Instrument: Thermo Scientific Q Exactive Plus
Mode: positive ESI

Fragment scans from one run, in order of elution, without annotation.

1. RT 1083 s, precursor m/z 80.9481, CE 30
79.0546	17
80.9481	999

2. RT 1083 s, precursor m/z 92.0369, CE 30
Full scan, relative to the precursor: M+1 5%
51.5135	220
52.0189	999
58.2549	256
59.9307	280
66.6667	224
70.2171	225
70.3782	437
89.0022	789

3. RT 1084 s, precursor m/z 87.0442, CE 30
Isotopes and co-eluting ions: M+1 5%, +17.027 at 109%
56.0501	78
58.0657	21
60.0814	73
70.0656	186
87.0441	999

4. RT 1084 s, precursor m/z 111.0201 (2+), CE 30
69.1213	999
80.1487	382
82.4879	441
89.4071	421
90.1175	374
92.9559	388
97.4272	439
104.7532	390
105.9205	393

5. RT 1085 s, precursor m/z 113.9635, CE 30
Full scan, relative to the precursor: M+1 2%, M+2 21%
52.4218	999
65.0634	839
70.1949	995
86.9185	956

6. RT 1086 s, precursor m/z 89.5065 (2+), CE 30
55.9350	56
57.9354	39
71.9406	60
72.0812	34
72.9375	265
74.9980	118
75.4963	39
77.9990	63
84.0030	50
84.5015	29
86.5056	114
87.0041	766
87.5056	36
88.0042	113
89.5066	30
96.0092	142
97.0095	93
98.0135	29
98.5119	245
99.5121	36
108.9582	133
110.0199	37
112.9666	79
113.9636	999
114.9663	22
115.9640	204
116.9718	82
130.9772	34
131.9741	592
133.9744	87
154.9901	163
156.9907	22

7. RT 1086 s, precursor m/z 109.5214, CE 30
53.5683	677
56.9854	558
69.9881	999
70.9037	636
88.4450	778

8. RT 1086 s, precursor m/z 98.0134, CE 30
55.9350	132
56.9429	493
57.9354	999
72.9376	735
81.0701	160
87.0039	230
90.9478	218
96.0097	70

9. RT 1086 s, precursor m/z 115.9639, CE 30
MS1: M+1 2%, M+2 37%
54.5260	633
70.6132	999
77.3690	698
77.4837	599
84.2322	627
100.4336	683

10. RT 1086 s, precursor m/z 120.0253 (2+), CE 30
61.6463	483
69.3067	999
91.5456	396
100.6315	404
102.6808	443
151.3125	395
156.6491	388
189.7135	515
224.7076	487

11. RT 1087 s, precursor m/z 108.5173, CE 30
51.0785	808
53.6075	903
58.3694	999

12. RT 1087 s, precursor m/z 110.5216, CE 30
59.4702	648
62.7455	775
64.9729	856
70.6126	999
86.6699	836
108.4614	763

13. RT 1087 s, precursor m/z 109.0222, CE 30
52.1147	863
93.3629	999

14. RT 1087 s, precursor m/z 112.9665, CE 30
55.8911	999
57.3722	835
90.1028	867

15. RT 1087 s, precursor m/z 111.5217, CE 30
70.1442	999
75.8690	821

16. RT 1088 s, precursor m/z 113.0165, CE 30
54.8181	783
61.5806	686
65.0675	682
70.5647	999
99.2656	695

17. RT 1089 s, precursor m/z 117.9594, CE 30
58.2705	626
62.5755	679
62.5799	597
69.5723	999
69.5755	765
77.1366	777
78.7276	719
79.0052	759
97.4259	884

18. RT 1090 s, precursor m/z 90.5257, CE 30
55.0424	21
55.0549	23
57.9354	280
59.9308	53
65.0391	25
72.0814	60
72.9376	103
73.9382	40
74.9381	38
78.9992	51
84.9459	65
87.0042	93
88.0043	999
89.0021	179

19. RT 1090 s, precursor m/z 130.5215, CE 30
54.9290	493
85.0804	528
87.0039	523
88.0043	999
112.0378	595
115.9639	605
123.0271	592

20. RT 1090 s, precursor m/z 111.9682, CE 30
70.9293	787
86.2837	815
97.4251	999
102.1932	697
108.4238	797

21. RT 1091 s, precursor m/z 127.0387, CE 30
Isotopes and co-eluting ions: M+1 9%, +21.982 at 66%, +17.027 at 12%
51.1986	988
70.6106	930
77.1134	963
81.7870	999
89.8721	767
97.1773	908
104.9234	856

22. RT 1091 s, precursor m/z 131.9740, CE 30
53.9010	145
68.9936	157
88.0043	999
97.0095	842
98.0072	435
115.9641	167

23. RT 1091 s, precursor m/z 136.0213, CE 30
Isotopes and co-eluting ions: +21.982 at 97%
58.1836	248
60.2346	229
67.0462	214
121.4675	250
125.3764	269
127.9684	253
136.0218	999

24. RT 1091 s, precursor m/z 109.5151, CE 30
59.8259	833
70.6984	999
93.7362	913

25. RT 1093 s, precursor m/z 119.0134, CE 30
60.1278	760
70.0038	999
80.3801	705
96.5560	822
97.3662	855
97.4254	847
109.3774	922

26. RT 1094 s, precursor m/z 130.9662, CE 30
69.9942	999
74.9280	530
97.0095	923
107.1104	520

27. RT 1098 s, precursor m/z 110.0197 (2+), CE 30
55.4177	453
70.0951	999
75.1995	419
97.4244	666
116.1585	435
157.0148	527
215.6807	404

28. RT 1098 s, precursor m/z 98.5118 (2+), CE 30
51.5805	69
53.4827	65
55.0548	145
55.9351	100
56.9428	215
57.0341	76
57.9354	840
63.1329	60
65.5718	84
70.0656	155
70.4664	96
71.0498	153
72.9377	639
77.2138	63
77.9996	77
79.0545	305
81.0702	999
87.0041	747
88.0042	283
90.5735	69
90.9478	221
96.0094	250
97.0095	405
98.5121	157
108.9581	100
113.9634	597
115.9638	204
116.9719	224
131.9738	343
133.9746	95
145.7742	81
149.0423	70
154.9901	100
189.1582	71
197.1035	70

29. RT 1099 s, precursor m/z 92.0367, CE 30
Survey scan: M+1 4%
52.0188	368
56.0799	75
59.9308	387
76.9335	88
89.0020	999
90.0005	123

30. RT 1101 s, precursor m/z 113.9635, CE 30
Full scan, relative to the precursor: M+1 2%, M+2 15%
52.9442	928
63.0521	999
70.1927	979
76.7085	848
77.8171	985
94.6451	990

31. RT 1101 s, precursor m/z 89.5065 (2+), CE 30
55.9350	41
71.9408	21
72.9376	246
74.9980	38
75.4964	44
77.9990	61
84.5014	21
86.5056	27
87.0041	870
87.5056	35
88.0042	56
89.5068	24
96.0093	157
97.0095	46
98.5120	231
108.9583	113
110.0202	32
112.9667	28
113.9637	999
114.9660	21
115.9640	95
116.9719	34
131.9742	624
133.9745	45
154.9903	150

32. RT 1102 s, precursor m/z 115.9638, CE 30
61.8699	523
70.0456	999
70.2864	539
71.7373	596
75.6627	526
77.6917	497
97.4262	754

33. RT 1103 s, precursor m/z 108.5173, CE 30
55.0080	999
61.2699	892
75.4935	909

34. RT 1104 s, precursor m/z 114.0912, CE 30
63.0461	148
63.4606	165
66.9556	144
68.1864	999
97.4258	375

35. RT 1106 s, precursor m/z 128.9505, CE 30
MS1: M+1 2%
51.4806	743
81.2633	917
97.4242	956
116.7511	837
121.3548	999

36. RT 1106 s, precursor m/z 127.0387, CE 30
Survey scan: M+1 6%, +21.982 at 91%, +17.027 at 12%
63.6517	809
66.7509	732
67.9287	999
85.0556	784
105.5171	811
122.1004	697

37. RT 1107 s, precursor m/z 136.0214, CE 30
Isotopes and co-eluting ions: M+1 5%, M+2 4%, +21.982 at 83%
65.9562	247
70.9337	326
84.5999	268
94.6615	264
97.4252	402
128.2804	270
134.4383	278
136.0217	999

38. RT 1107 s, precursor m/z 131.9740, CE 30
50.5498	681
65.1256	875
70.6140	868
71.7869	780
74.6534	773
80.4543	999
107.9744	765
114.0444	941
120.3239	880

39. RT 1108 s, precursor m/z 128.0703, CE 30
62.1372	810
62.1673	714
63.3755	779
70.6106	999
85.7266	755
95.5919	743

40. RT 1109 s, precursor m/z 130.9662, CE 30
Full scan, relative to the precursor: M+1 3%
69.4340	411
69.9933	999
83.0216	453
85.2260	511
85.6935	459
99.1571	461
